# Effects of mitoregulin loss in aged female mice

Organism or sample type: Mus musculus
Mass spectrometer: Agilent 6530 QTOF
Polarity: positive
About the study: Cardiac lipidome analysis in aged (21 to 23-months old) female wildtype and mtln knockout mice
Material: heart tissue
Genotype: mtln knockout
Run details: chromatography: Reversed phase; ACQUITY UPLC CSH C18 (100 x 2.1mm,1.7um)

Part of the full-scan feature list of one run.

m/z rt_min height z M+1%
864.809 14.51 1.3e5 1 62
900.807 14.51 3.2e4 1 62
980.870 14.52 8.0e4 - -
860.811 14.52 5.6e4 1 58
834.795 14.52 2.8e4 1 55
916.839 14.53 2.9e5 1 64
942.853 14.54 6.4e4 1 65
981.873 14.55 5.2e4 - -
886.824 14.55 3.7e4 1 61
937.850 14.58 3.7e4 - -
883.778 14.59 3.3e4 1 62
878.824 14.60 1.4e6 1 62
948.901 14.60 2.3e5 1 64
852.806 14.60 1.8e5 1 55
962.913 14.60 1.6e5 1 64
922.882 14.60 3.3e4 1 63
904.840 14.61 3.0e6 1 64
930.856 14.61 1.3e6 1 66
974.918 14.61 4.1e5 1 68
988.932 14.61 2.7e5 1 67
1000.932 14.61 1.4e5 1 69
1014.948 14.61 8.9e4 1 68
933.866 14.61 7.5e4 1 43
909.796 14.61 7.1e4 1 89
1026.948 14.62 3.2e4 1 75
956.872 14.64 4.0e5 1 67
935.823 14.64 3.2e4 - -
982.889 14.65 8.9e4 1 67
1006.890 14.67 3.7e4 1 68
892.842 14.68 5.5e4 1 67
836.815 14.68 4.4e4 1 57
918.860 14.69 1.1e5 1 62
862.833 14.69 9.7e4 1 58
944.875 14.69 8.9e4 1 65
888.847 14.71 6.4e4 1 63
970.888 14.71 4.5e4 1 64
1008.906 14.71 3.1e4 1 65
914.859 14.72 2.7e4 1 64
964.881 14.73 5.4e4 1 61
938.855 14.74 3.8e4 1 59
932.872 14.75 4.7e5 1 65
958.888 14.75 4.2e5 1 67
906.855 14.75 3.0e5 1 60
1002.948 14.75 7.2e4 1 67
1016.962 14.75 6.6e4 1 69
1028.963 14.75 6.2e4 1 72
991.941 14.75 3.4e4 - -
881.839 14.75 3.3e4 1 35
977.934 14.75 3.3e4 1 38
984.903 14.77 1.8e5 1 67
1042.979 14.77 5.1e4 1 69
966.889 14.78 2.7e4 1 60
303.130 14.79 3.7e4 - -
317.146 14.80 4.7e4 1 14
946.886 14.80 4.6e4 1 68
890.859 14.81 5.7e4 1 60
972.902 14.81 4.8e4 1 64
864.843 14.81 4.7e4 1 60
916.876 14.82 5.0e4 1 61
960.904 14.86 1.4e5 1 64
986.919 14.86 1.4e5 1 67
934.889 14.86 5.4e4 1 60
1030.976 14.86 2.8e4 1 72
1044.993 14.86 2.7e4 1 68
1056.994 14.86 2.7e4 1 73
1127.068 14.90 6.1e4 1 85
918.889 14.91 3.6e4 1 62
892.873 14.91 3.6e4 1 59
944.903 14.91 2.7e4 1 65
1266.207 15.10 1.4e5 1 22
317.145 15.11 4.2e4 - -
1331.259 15.18 2.6e5 1 109
102.128 17.60 2.8e6 1 8
116.144 17.60 8.2e5 1 8
130.159 17.60 9.4e4 1 10
